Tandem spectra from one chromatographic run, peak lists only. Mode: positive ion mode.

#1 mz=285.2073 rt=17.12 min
(161.0965 100)|(173.0964 33)|(175.1116 27)|(159.0801 25)|(229.1603 19)|(215.1427 19)
(147.0809 17)|(187.1129 17)|(69.0698 16)|(201.1288 11)|(121.0650 11)|(162.0995 10)
(133.0996 8)|(160.0864 7)|(146.0720 6)|(105.0709 5)|(131.0832 5)|(109.1009 5)

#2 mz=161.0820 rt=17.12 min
(146.0723 100)|(105.0696 95)|(121.0652 81)|(131.0488 59)|(145.0639 53)|(91.0544 45)
(144.0585 25)|(117.0688 25)|(133.1012 24)|(128.0601 23)|(116.0621 21)|(115.0543 18)
(93.0704 18)|(103.0540 15)|(77.0387 14)|(131.0822 12)|(107.0475 11)|(141.0699 11)

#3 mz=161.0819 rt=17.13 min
(105.0698 100)|(146.0712 94)|(121.0645 79)|(131.0501 40)|(145.0643 37)|(91.0539 32)
(115.0539 24)|(144.0578 22)|(128.0611 19)|(93.0698 18)|(133.1020 18)|(116.0606 17)
(147.0777 12)|(129.0672 11)|(103.0523 11)|(107.0482 11)|(77.0378 10)|(141.0685 10)

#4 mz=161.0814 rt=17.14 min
(105.0695 100)|(146.0724 76)|(121.0647 63)|(145.0634 45)|(131.0487 39)|(91.0544 34)
(144.0578 31)|(115.0533 28)|(128.0627 26)|(133.1003 17)|(117.0659 16)|(141.0680 13)
(107.0489 12)|(103.0537 11)|(93.0701 11)|(131.0835 10)|(77.0394 10)|(132.0583 10)

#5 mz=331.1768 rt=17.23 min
(81.0697 100)|(137.1319 47)|(177.0556 44)|(95.0878 12)|(82.0728 9)|(138.1448 7)
(79.0546 5)|(195.0655 4)|(178.0697 3)

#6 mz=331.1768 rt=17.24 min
(81.0697 100)|(137.1318 51)|(177.0555 28)|(195.0684 8)|(95.0857 7)|(138.1346 7)
(145.0275 5)|(82.0742 5)|(178.0599 4)|(109.1021 3)

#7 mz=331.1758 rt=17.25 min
(81.0690 100)|(137.1322 64)|(177.0562 49)|(95.0850 12)|(82.0733 10)|(195.0703 7)
(138.1359 6)|(145.0264 6)|(79.0541 5)|(107.0835 4)|(67.0521 4)|(109.1016 3)

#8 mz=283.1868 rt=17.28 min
(161.0958 100)|(175.1133 23)|(159.0788 20)|(173.0938 20)|(201.1300 12)|(147.0796 11)
(215.1460 11)|(162.0985 11)|(187.1135 10)|(229.1587 8)|(69.0683 8)|(109.0979 7)
(121.0652 6)|(172.0872 6)|(145.0647 6)|(158.0713 6)|(105.0686 5)|(133.0976 5)

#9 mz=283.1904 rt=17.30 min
(161.0966 100)|(159.0819 31)|(173.0968 22)|(175.1129 19)|(201.1276 17)|(229.1604 17)
(215.1445 16)|(187.1106 14)|(147.0805 11)|(69.0709 11)|(109.1009 7)|(227.1420 7)
(146.0748 6)|(81.0819 6)|(171.0860 6)|(172.0855 6)|(185.0997 5)|(91.0559 5)

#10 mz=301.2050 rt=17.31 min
(161.0962 100)|(173.0970 62)|(175.1115 49)|(159.0799 41)|(69.0691 30)|(121.0649 24)
(229.1597 20)|(215.1413 19)|(147.0817 19)|(201.1279 14)|(187.1108 11)|(109.1011 10)
(158.0739 8)|(243.1738 7)|(91.0537 6)|(146.0709 5)|(189.1273 5)|(131.0876 5)

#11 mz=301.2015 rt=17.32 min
(161.0952 100)|(173.0944 59)|(159.0791 35)|(175.1109 35)|(121.0644 31)|(229.1579 21)
(69.0691 20)|(147.0817 17)|(109.1006 14)|(187.1133 13)|(215.1468 13)|(201.1245 11)
(158.0721 8)|(160.0868 8)|(105.0681 6)|(131.0848 5)|(145.1002 5)|(162.1019 5)

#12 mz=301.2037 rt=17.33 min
(161.0956 100)|(173.0963 77)|(159.0816 45)|(121.0660 43)|(175.1122 41)|(147.0797 26)
(215.1413 23)|(187.1103 23)|(69.0697 22)|(229.1603 18)|(201.1289 17)|(145.1014 11)
(83.0850 11)|(81.0739 8)|(109.1029 8)|(135.0798 8)|(162.0935 8)|(123.1148 8)

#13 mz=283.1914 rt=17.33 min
(161.0961 100)|(159.0841 20)|(173.0979 19)|(175.1080 18)|(229.1623 16)|(69.0730 13)
(147.0801 12)|(215.1433 12)|(187.1115 11)|(227.1381 9)|(185.0931 9)|(201.1250 7)
(200.1091 7)|(172.0845 6)|(135.0774 6)|(95.0849 5)|(105.0754 5)|(119.0835 5)

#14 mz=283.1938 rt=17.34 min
(161.0958 100)|(175.1136 36)|(187.1078 25)|(159.0829 25)|(173.0974 22)|(121.0622 14)
(147.0791 11)|(215.1503 11)|(69.0678 10)|(201.1298 9)|(229.1601 9)|(199.1090 8)
(162.1042 8)|(185.0946 7)|(227.1483 7)|(184.8734 6)|(109.1227 5)|(160.0899 5)

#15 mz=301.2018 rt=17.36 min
(161.0956 100)|(173.0951 63)|(175.1115 42)|(159.0804 38)|(69.0694 23)|(215.1435 22)
(229.1593 20)|(121.0658 19)|(147.0792 17)|(187.1113 16)|(201.1298 10)|(109.0993 10)
(185.0936 9)|(189.1302 8)|(135.0773 7)|(145.1010 6)|(133.1033 6)|(158.0739 6)

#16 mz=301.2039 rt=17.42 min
(161.0957 100)|(159.0806 78)|(173.0954 60)|(175.1116 42)|(147.0811 34)|(121.0638 27)
(201.1275 25)|(227.1437 25)|(215.1430 21)|(229.1581 20)|(109.1015 18)|(283.2027 18)
(69.0703 16)|(185.1049 16)|(187.1146 13)|(171.0803 12)|(243.1743 9)|(145.0636 8)

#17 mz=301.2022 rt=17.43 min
(161.0948 100)|(159.0811 95)|(173.0940 69)|(175.1143 49)|(69.0689 42)|(283.2035 40)
(121.0645 37)|(227.1447 37)|(201.1297 30)|(229.1583 30)|(213.1256 28)|(147.0808 27)
(171.0818 26)|(187.1143 24)|(185.0953 23)|(109.1020 22)|(199.1127 16)|(158.0721 14)

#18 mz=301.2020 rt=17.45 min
(159.0802 100)|(173.0950 68)|(161.0963 53)|(283.1996 47)|(227.1441 40)|(185.0951 39)
(69.0694 37)|(171.0796 34)|(147.0811 33)|(213.1267 29)|(175.1114 29)|(109.1021 27)
(123.1166 23)|(187.1124 23)|(201.1276 22)|(121.0669 20)|(215.1438 15)|(199.1153 14)

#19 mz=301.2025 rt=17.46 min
(159.0806 100)|(173.0960 64)|(227.1442 59)|(161.0959 48)|(283.2046 47)|(185.0957 43)
(147.0802 35)|(171.0808 32)|(213.1289 29)|(201.1282 27)|(199.1143 26)|(69.0684 23)
(123.1182 19)|(81.0704 17)|(187.1125 15)|(175.1114 13)|(109.1004 13)|(95.0856 12)

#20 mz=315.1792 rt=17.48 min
(109.1014 100)|(81.0702 15)|(207.1066 12)|(67.0539 10)|(189.0921 8)|(110.1053 7)
(225.1214 6)|(171.1048 6)|(145.0972 6)|(231.1135 6)|(160.1138 5)|(205.0786 5)
(93.0680 5)|(157.0645 5)|(229.1550 4)

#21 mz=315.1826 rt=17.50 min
(109.1017 100)|(207.1056 14)|(67.0537 13)|(110.1031 8)|(225.1257 6)|(81.0693 6)
(159.0795 6)|(201.1408 5)|(198.1029 5)|(231.1026 5)|(189.0876 5)|(95.0847 5)
(231.1489 5)|(199.1151 4)|(157.0645 4)|(230.0881 4)

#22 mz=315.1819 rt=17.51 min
(109.1010 100)|(67.0534 17)|(207.1028 16)|(189.0923 7)|(81.0696 7)|(211.1164 7)
(159.0801 7)|(110.1029 6)|(161.0952 5)|(171.0805 5)|(173.0936 5)|(187.1104 5)
(145.0987 4)|(212.1105 3)|(208.1079 3)|(229.1161 3)

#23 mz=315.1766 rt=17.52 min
(109.1018 100)|(67.0526 14)|(207.1026 13)|(189.0910 12)|(225.1249 11)|(69.0680 7)
(185.1009 7)|(229.1330 6)|(231.0958 6)|(81.0696 6)|(121.0636 6)|(159.0813 5)
(239.1285 4)|(161.9356 4)|(160.0798 4)|(161.0974 4)|(105.0332 4)|(225.2287 4)

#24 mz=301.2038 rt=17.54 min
(159.0804 100)|(227.1433 73)|(173.0958 57)|(283.2045 55)|(185.0974 54)|(171.0801 42)
(161.0965 41)|(213.1275 36)|(69.0700 34)|(147.0803 33)|(199.1138 32)|(201.1277 19)
(123.1183 18)|(187.1121 18)|(175.1105 16)|(228.1458 15)|(109.1028 15)|(81.0704 13)

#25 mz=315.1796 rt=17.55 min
(109.1013 100)|(207.1008 19)|(67.0528 18)|(81.0696 13)|(245.1168 11)|(110.1053 11)
(189.0917 10)|(231.0933 6)|(159.0841 6)|(246.1190 5)|(259.1366 4)|(217.1035 4)
(173.0948 4)|(210.1035 4)|(225.1258 4)|(226.1448 4)|(107.1052 4)|(185.0963 3)

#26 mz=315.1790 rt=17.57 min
(109.1009 100)|(67.0531 22)|(245.1116 19)|(207.1024 19)|(110.1039 16)|(189.0963 15)
(159.0795 11)|(81.0691 10)|(161.0950 8)|(208.1051 8)|(83.0878 8)|(231.0959 8)
(232.1059 7)|(225.1373 7)|(212.1263 6)|(157.1031 6)|(145.1060 6)|(173.0943 5)

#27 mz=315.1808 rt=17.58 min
(109.1011 100)|(207.1006 20)|(245.1144 18)|(110.1054 15)|(67.0533 13)|(231.1021 12)
(81.0717 10)|(225.1219 9)|(232.1037 8)|(159.0835 8)|(69.0693 6)|(259.1339 6)
(161.1017 6)|(189.0888 5)|(213.1227 5)|(189.1178 4)|(83.0893 4)|(233.1263 4)

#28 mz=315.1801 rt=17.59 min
(109.1006 100)|(207.1040 28)|(245.1160 22)|(231.1010 12)|(67.0551 12)|(225.1267 9)
(110.1027 8)|(189.0883 7)|(81.0688 7)|(259.1326 7)|(173.0931 6)|(233.1145 6)
(69.0716 6)|(83.0843 5)|(191.1041 4)|(197.0653 4)|(232.1068 4)|(246.1558 4)

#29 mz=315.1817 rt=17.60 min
(109.1009 100)|(207.1008 38)|(245.1167 29)|(67.0536 24)|(81.0703 15)|(189.0876 15)
(83.0862 12)|(259.1281 11)|(110.1037 11)|(231.1079 11)|(232.1067 11)|(225.1236 7)
(161.0950 7)|(246.1253 7)|(219.1042 6)|(208.1046 6)|(97.1001 4)|(107.0835 4)

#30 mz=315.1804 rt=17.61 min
(109.1016 100)|(207.1021 17)|(245.1163 15)|(110.1022 11)|(67.0539 10)|(231.1008 10)
(232.1094 8)|(81.0682 7)|(189.0905 7)|(83.0846 7)|(161.1027 5)|(259.1384 4)
(69.0686 4)|(187.0766 4)|(159.0768 3)|(208.1047 3)|(147.0765 3)

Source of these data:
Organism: Eremophila retropila
Mass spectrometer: micrOTOF-Q II
Run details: material: leaf extract; phylogenetic clade: h; setting: eremean
Study: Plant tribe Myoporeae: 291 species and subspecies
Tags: Eremophila, Scrophulariaceae, Myoporeae, diterpenoid, serrulatane, viscidane
